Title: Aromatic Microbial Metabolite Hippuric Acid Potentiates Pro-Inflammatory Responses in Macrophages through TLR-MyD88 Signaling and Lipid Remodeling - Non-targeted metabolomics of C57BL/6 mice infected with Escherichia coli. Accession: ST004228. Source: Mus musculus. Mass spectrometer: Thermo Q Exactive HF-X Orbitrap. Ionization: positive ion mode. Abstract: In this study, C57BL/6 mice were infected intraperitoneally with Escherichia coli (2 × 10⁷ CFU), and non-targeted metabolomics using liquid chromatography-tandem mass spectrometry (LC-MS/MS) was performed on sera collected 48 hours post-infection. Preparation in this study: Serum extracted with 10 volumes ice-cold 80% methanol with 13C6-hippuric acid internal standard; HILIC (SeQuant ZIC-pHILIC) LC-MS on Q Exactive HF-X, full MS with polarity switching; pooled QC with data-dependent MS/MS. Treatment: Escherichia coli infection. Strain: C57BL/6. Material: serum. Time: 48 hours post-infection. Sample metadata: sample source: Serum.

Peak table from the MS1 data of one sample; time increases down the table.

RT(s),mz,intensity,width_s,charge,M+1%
667,649.1246,3.9e5,16,-,-
667,415.9318,3.8e5,43,-,-
667,212.1008,3.7e5,25,-,-
667,370.0986,3.3e5,7,-,-
667,192.0507,3.3e5,6,-,-
667,650.6441,3.0e5,7,-,-
667,731.0908,2.5e5,8,-,-
668,652.5631,1.1e6,7,-,-
668,199.9877,9.8e5,61,-,-
668,704.8646,8.8e5,65,-,-
668,239.9675,7.7e5,43,-,-
668,651.7355,5.1e5,10,-,-
668,650.5180,4.3e5,21,-,-
668,650.4739,4.2e5,6,-,-
668,711.9932,4.1e5,8,3,102
668,710.3771,3.8e5,12,-,-
668,194.0026,3.6e5,8,-,-
668,692.3892,3.5e5,7,-,-
668,176.9907,2.7e5,11,-,-
669,249.0722,1.4e6,9,-,-
669,716.4743,3.1e5,9,-,-
669,657.4323,2.9e5,11,-,-
670,714.2351,1.3e6,8,-,-
670,714.1384,9.5e5,12,-,-
670,681.6782,7.7e5,11,-,-
670,196.0025,6.6e5,51,-,-
670,157.9889,4.0e5,56,-,-
670,680.9981,3.8e5,19,-,-
672,217.9983,4.8e6,76,-,-
672,168.9901,9.4e5,8,-,-
672,625.3739,9.1e5,11,-,-
672,333.0030,8.4e5,12,-,-
672,424.9185,7.2e5,11,-,-
672,465.9453,3.9e5,10,-,-
672,157.0136,3.6e5,9,-,-
672,744.4910,3.5e5,17,-,-
672,713.4647,3.1e5,11,-,-
672,222.1129,2.7e5,12,-,-
673,129.0186,2.4e6,11,-,-
673,307.0076,9.0e5,11,-,-
673,679.3110,7.3e5,6,-,-
673,175.0242,5.1e5,11,-,-
673,265.9810,4.4e5,10,-,-
673,309.0030,4.2e5,8,-,-
673,332.0054,3.6e5,11,-,-
673,586.8156,2.8e5,6,-,-
673,95.9970,2.7e5,9,-,-
674,289.9810,3.5e6,12,1,7
674,331.0076,2.2e6,11,-,-
674,139.0029,1.9e6,11,-,-
674,158.9611,1.8e6,65,-,-
674,215.0166,1.3e6,15,-,-
674,193.0348,1.1e6,9,-,-
674,652.1274,1.0e6,29,-,-
674,290.9788,8.3e5,9,-,-
674,681.1811,7.1e5,11,-,-
674,584.8200,7.1e5,12,-,-
674,297.0573,5.9e5,9,-,-
674,408.8555,5.7e5,10,-,-
674,256.0307,5.7e5,10,-,-
674,650.4323,4.1e5,9,-,-
674,654.3022,3.6e5,8,-,-
674,449.8822,3.4e5,12,-,-
674,426.9142,3.3e5,6,-,-
674,193.9942,3.2e5,15,-,-
674,682.4504,2.8e5,11,-,-
674,245.9913,2.4e5,7,-,-
675,147.0292,1.1e6,11,-,-
675,188.1160,9.5e5,9,-,-
675,111.0080,7.0e5,11,-,-
675,206.1524,5.8e5,10,-,-
675,708.4224,2.5e5,9,-,-
676,176.9761,8.1e5,27,-,-
676,176.9678,7.7e5,11,-,-
676,369.9624,6.0e5,21,-,-
676,550.8695,5.7e5,149,-,-
676,651.6496,3.2e5,6,-,-
676,280.1629,3.0e5,9,-,-
677,714.0915,7.9e5,16,-,-
678,649.7326,5.8e5,9,-,-
679,104.1049,1.2e6,4,-,-
679,176.9669,9.5e5,21,-,-
679,717.3236,4.5e5,9,-,-
679,651.5624,4.2e5,54,-,-
679,713.6155,4.0e5,16,-,-
680,528.9003,2.8e6,144,-,-
680,681.8149,1.5e6,8,-,-
680,681.8598,1.3e6,8,-,-
680,735.3503,4.5e5,12,-,-
680,747.3924,3.5e5,12,-,-
680,678.4959,3.3e5,11,-,-
682,749.8456,1.1e6,15,-,-
682,651.6942,7.2e5,10,-,-
682,69.1375,5.6e5,12,-,-
682,713.5155,5.5e5,7,-,-
682,682.2264,4.7e5,20,-,-
682,219.9947,3.9e5,46,-,-
682,194.0034,3.4e5,16,-,-
682,213.0951,3.2e5,45,-,-
683,625.1662,1.9e6,10,-,-
683,714.5683,1.1e6,15,-,-
683,104.1157,8.1e5,9,-,-
683,104.1144,6.0e5,9,-,-
683,719.9963,4.1e5,18,-,-
684,112.1576,1.4e6,12,-,-
684,714.1860,1.0e6,9,-,-
684,205.1552,8.2e5,11,-,-
684,58.0655,7.5e5,11,-,-
684,353.9390,5.8e5,97,-,-
684,354.9400,5.5e5,84,-,-
684,650.4288,3.5e5,11,-,-
685,681.9518,1.8e6,12,-,-
685,625.2065,8.7e5,15,-,-
685,131.1182,8.4e5,12,-,-
685,114.1608,6.9e5,18,-,-
685,60.0811,6.9e5,15,-,-
685,625.3729,6.4e5,15,-,-
685,650.3881,5.0e5,6,-,-
685,678.5855,3.8e5,7,-,-
686,714.3298,1.4e6,10,-,-
686,682.0880,9.2e5,18,-,-
686,744.5860,3.5e5,7,-,-
687,104.1051,2.3e6,7,-,-
687,176.9671,8.7e5,31,-,-
687,104.0985,8.5e5,9,-,-
687,113.1540,6.6e5,15,-,-
687,104.1107,5.5e5,17,-,-
687,104.1128,4.0e5,8,-,-
687,681.6761,3.8e5,8,-,-
688,105.1134,6.1e5,7,-,-
688,712.3750,5.3e5,9,-,-
689,104.1090,3.0e6,11,-,-
689,104.1101,9.3e5,10,-,-
689,682.7255,3.6e5,12,-,-
689,728.8100,3.4e5,24,-,-
691,735.6011,7.1e5,12,-,-
691,651.6047,5.3e5,12,-,-
692,749.9950,6.8e5,15,-,-
692,736.0404,4.7e5,10,-,-
693,681.7692,9.3e5,11,-,-
693,744.7780,4.3e5,9,-,-
694,176.9760,6.4e5,17,-,-
694,132.1023,5.1e5,31,-,-
694,681.2247,3.3e5,34,-,-
694,194.0033,3.3e5,9,-,-
694,722.8040,3.1e5,9,-,-
695,681.2688,6.2e5,9,-,-
695,193.9930,3.0e5,42,-,-
696,652.1726,4.4e5,9,-,-
696,186.1606,2.8e5,46,-,-
697,59.0607,4.2e6,80,-,-
697,176.9760,5.5e5,18,-,-
698,213.0948,2.8e5,6,-,-
698,600.1979,2.7e5,7,-,-
700,679.1768,4.0e5,8,-,-
700,681.7237,3.7e5,16,-,-
701,726.3455,3.9e5,18,-,-
702,714.2338,7.2e5,8,-,-
702,652.0832,5.2e5,9,-,-
703,679.3593,3.2e5,10,-,-
703,716.4228,2.8e5,7,-,-
703,213.0943,2.5e5,18,-,-
705,714.6650,4.4e5,14,-,-
705,714.5685,4.0e5,12,-,-
707,175.1446,3.1e6,12,1,8
707,692.2711,2.9e5,14,-,-
707,194.0034,2.5e5,18,-,-
710,679.4058,3.3e5,9,-,-
710,713.7081,2.9e5,9,-,-
710,228.1963,2.8e5,236,-,-
713,713.5637,3.0e5,16,-,-
714,118.0866,4.5e6,86,-,-
714,151.6260,1.9e6,12,-,-
715,744.6830,4.4e5,9,-,-
715,213.0951,2.7e5,16,-,-
715,193.9941,2.5e5,32,-,-
716,203.1508,5.7e6,6,-,-
716,147.1132,1.3e6,14,-,-
716,625.0815,4.6e5,12,-,-
716,722.6596,3.8e5,8,-,-
716,651.5206,3.0e5,15,-,-
716,744.4891,2.9e5,7,-,-
718,126.1029,1.2e6,34,-,-
718,749.9962,6.6e5,17,-,-
718,625.0394,4.6e5,35,-,-
718,744.6335,3.5e5,17,-,-
718,692.5070,3.1e5,17,-,-
719,62.0604,3.8e6,6,-,-
719,714.6176,2.6e5,8,-,-
720,747.3448,3.6e5,16,-,-
721,749.2449,2.7e5,14,-,-
723,692.3899,4.3e5,10,-,-
723,744.5851,4.2e5,15,-,-
723,650.5194,3.4e5,10,-,-
723,682.2714,3.2e5,11,-,-
724,625.4153,3.3e5,19,-,-
725,357.2502,5.4e6,15,1,17
725,162.1641,2.7e6,12,2,12
725,749.8458,6.5e5,7,-,-
725,109.0764,3.2e5,55,-,-
725,651.6013,3.1e5,10,-,-
725,712.3736,3.0e5,6,-,-
725,711.4721,2.5e5,7,-,-
727,683.8584,4.1e5,8,-,-
727,213.0945,2.6e5,9,-,-
727,735.5371,2.5e5,15,-,-
728,179.1289,4.9e6,14,2,17
728,652.1707,7.0e5,14,-,-
728,651.6929,3.1e5,15,-,-
729,680.3162,3.3e5,7,-,-
729,744.4419,2.4e5,15,3,114
730,176.9762,4.8e5,37,-,-
730,744.7275,2.9e5,12,-,-
730,194.0035,2.5e5,27,-,-
731,652.5634,5.1e5,7,-,-
731,681.0878,3.5e5,16,-,-
731,116.1073,3.0e5,20,-,-
731,713.6620,3.0e5,7,-,-
732,194.0850,4.5e6,134,-,-
732,652.3019,1.2e6,8,-,-
732,625.2064,6.1e5,16,-,-
732,692.3301,4.7e5,16,-,-
732,651.4761,4.2e5,6,-,-
732,713.4238,3.4e5,16,-,-
733,749.8953,5.9e5,6,-,-
733,712.2811,3.1e5,10,-,-
734,625.2484,5.3e5,8,-,-
734,657.3447,3.3e5,10,-,-
734,652.0845,2.7e5,26,-,-
736,176.9763,4.1e5,37,-,-
736,212.0908,3.5e5,23,-,-
736,651.6479,3.1e5,19,-,-
737,132.0771,1.2e6,7,-,-
737,681.9060,1.1e6,33,-,-
737,652.1278,6.9e5,6,-,-
737,749.7511,3.4e5,9,-,-
737,726.4696,3.1e5,14,-,-
737,130.0502,3.1e5,182,-,-
737,213.0946,2.6e5,20,-,-
738,651.5619,2.8e5,37,-,-
739,712.3779,2.7e5,9,-,-
740,149.0237,5.6e6,151,-,-
740,130.0866,8.3e5,17,-,-
740,84.0810,4.2e5,15,-,-
741,714.1395,4.5e5,43,-,-
741,735.5382,4.0e5,15,-,-
741,176.9773,3.3e5,10,-,-
741,419.3162,2.7e5,152,-,-
742,170.0928,5.9e6,32,1,7
742,682.1337,5.5e5,8,-,-
742,682.2238,3.0e5,23,-,-
744,744.5868,4.4e5,14,-,-
744,212.0897,4.0e5,38,-,-
744,692.5078,2.6e5,10,-,-
744,744.4900,2.6e5,15,-,-
745,714.5688,3.8e5,16,-,-
745,726.3456,3.6e5,12,-,-
746,218.1504,2.8e5,11,-,-
746,624.9980,2.6e5,14,-,-
746,654.0888,2.6e5,9,-,-
747,744.6795,4.3e5,18,-,-
747,681.6797,3.1e5,15,-,-
748,170.0929,5.8e6,14,-,-
749,681.8150,7.2e5,21,-,-
749,124.0873,6.6e5,73,-,-
749,651.5174,3.7e5,14,-,-
749,213.0951,2.6e5,15,-,-
750,149.0238,5.7e6,12,-,-
750,682.0431,1.2e6,6,-,-
750,625.0811,5.1e5,8,-,-
750,681.1325,2.9e5,8,-,-
750,706.8974,2.5e5,9,-,-
751,735.7251,2.4e5,17,-,-
753,710.8324,5.1e5,5,-,-
753,692.4484,2.9e5,37,-,-
753,100.1124,2.5e5,23,-,-
754,132.1023,6.3e5,21,-,-
754,674.8560,2.6e5,14,-,-
755,600.1574,4.0e5,8,-,-
755,744.5401,3.4e5,11,-,-
756,156.0772,5.8e6,15,-,-
757,747.5369,3.3e5,6,-,-
758,202.5917,8.2e5,17,-,-
758,735.6009,3.6e5,8,-,-
758,749.8458,3.2e5,23,-,-
758,651.6065,2.5e5,10,-,-
759,170.0929,5.5e6,30,-,-
759,404.1758,9.7e5,19,-,-
759,191.1395,9.4e5,12,-,-
759,600.2778,2.4e5,12,-,-
760,681.8602,9.1e5,8,-,-
760,714.4255,7.5e5,25,-,-
760,714.4731,5.9e5,26,-,-
760,625.3314,5.9e5,10,-,-
760,194.0785,2.9e5,18,-,-
760,654.2574,2.9e5,9,-,-
760,625.0408,2.8e5,11,-,-
762,652.5626,5.1e5,19,-,-
762,749.8940,3.5e5,9,-,-
762,683.3768,2.6e5,12,-,-
762,735.4140,2.4e5,10,-,-
763,86.0967,3.7e5,21,-,-
764,710.9252,2.8e5,9,-,-
765,652.3457,7.6e5,32,-,-
766,681.9972,6.6e5,16,-,-
767,652.1276,3.9e5,7,-,-
767,681.7241,3.9e5,32,-,-
769,115.0869,1.4e6,15,-,-
769,625.2481,5.4e5,12,-,-
769,710.8781,4.8e5,7,-,-
771,744.6348,3.2e5,19,-,-
771,735.7881,3.0e5,14,-,-
771,681.1310,2.9e5,14,-,-
772,681.7695,6.4e5,25,-,-
773,213.0948,3.1e5,38,-,-
774,749.7959,3.4e5,16,-,-
774,710.8318,2.6e5,17,-,-
775,714.3772,6.7e5,20,-,-
775,652.5195,4.3e5,15,-,-
775,176.9675,3.7e5,38,-,-
775,651.6932,3.3e5,19,-,-
775,746.3457,3.1e5,8,-,-
776,246.1817,5.2e6,14,1,11
776,72.0810,1.6e6,30,-,-
776,123.5945,5.3e5,11,-,-
776,714.1861,4.2e5,31,-,-
776,682.2253,3.7e5,12,-,-
776,236.9385,3.4e5,257,-,-
777,652.6071,2.9e5,10,-,-
779,161.1288,3.5e6,14,1,6
779,651.4762,2.5e5,12,-,-
780,714.2341,6.1e5,12,-,-
780,749.9945,4.9e5,16,-,-
781,681.9975,5.7e5,28,-,-
781,189.1351,3.8e5,14,-,-
782,625.0396,3.9e5,11,-,-
783,625.0807,5.4e5,6,-,-
783,625.2070,5.1e5,14,-,-
784,625.2473,5.1e5,10,-,-
784,714.1368,3.2e5,12,-,-
784,692.3889,3.1e5,28,-,-
786,59.0607,4.6e6,43,-,-
786,625.1218,6.9e5,19,-,-
786,749.9467,4.2e5,17,-,-
786,176.9760,3.7e5,21,-,-
788,600.1584,3.1e5,9,-,-
788,132.1135,2.8e5,14,-,-
789,165.0884,4.5e6,32,-,-
789,176.9763,3.5e5,14,-,-
789,735.6632,3.1e5,21,-,-
790,744.6807,4.2e5,9,-,-
790,213.0951,3.0e5,18,-,-
790,735.7280,2.4e5,7,-,-
791,118.0866,5.0e6,119,-,-
791,652.4331,1.0e6,6,-,-
791,747.3427,3.4e5,11,-,-
792,692.2710,3.1e5,11,-,-
794,714.2825,6.3e5,10,-,-
794,625.0820,2.8e5,15,-,-
794,726.5333,2.5e5,9,-,-
795,735.5997,3.4e5,12,-,-
797,713.5204,2.9e5,15,-,-
798,714.5686,3.7e5,31,-,-
799,714.4730,8.2e5,8,-,-
800,625.1647,5.9e5,9,-,-
800,300.6900,4.6e5,16,-,-
802,652.2589,6.9e5,7,-,-
802,212.0901,3.9e5,41,-,-
802,726.3455,2.8e5,20,-,-
803,735.5383,5.0e5,10,-,-
803,744.7304,3.5e5,6,-,-
805,714.0914,2.4e5,24,-,-
807,747.2482,3.3e5,10,-,-
808,714.4247,6.1e5,17,-,-
808,680.2261,2.9e5,14,-,-
809,59.0607,4.2e6,20,-,-
810,714.1394,2.5e5,20,-,-
811,176.9762,3.4e5,43,-,-
811,681.2667,3.1e5,11,-,-
812,714.5197,3.9e5,11,-,-
812,735.4755,2.5e5,7,-,-
814,84.0810,5.9e6,12,1,6
814,110.0716,5.0e6,57,1,5
814,118.0795,9.9e5,50,-,-
814,358.2012,5.2e5,9,-,-
814,744.6339,3.6e5,9,-,-
814,157.0743,3.4e5,31,-,-
814,112.0872,3.3e5,74,-,-
814,164.0851,3.0e5,40,-,-
814,147.1097,2.9e5,12,-,-
814,744.5373,2.7e5,7,-,-
814,95.0607,2.7e5,209,-,-
814,521.0237,2.6e5,10,-,-
815,155.1274,3.9e6,11,-,-
815,137.1038,9.5e5,11,-,-
815,323.0772,7.5e5,14,-,-
815,90.0949,6.6e5,12,-,-
815,652.3455,6.5e5,8,-,-
815,129.1026,4.1e5,14,-,-
815,148.1102,2.8e5,10,-,-
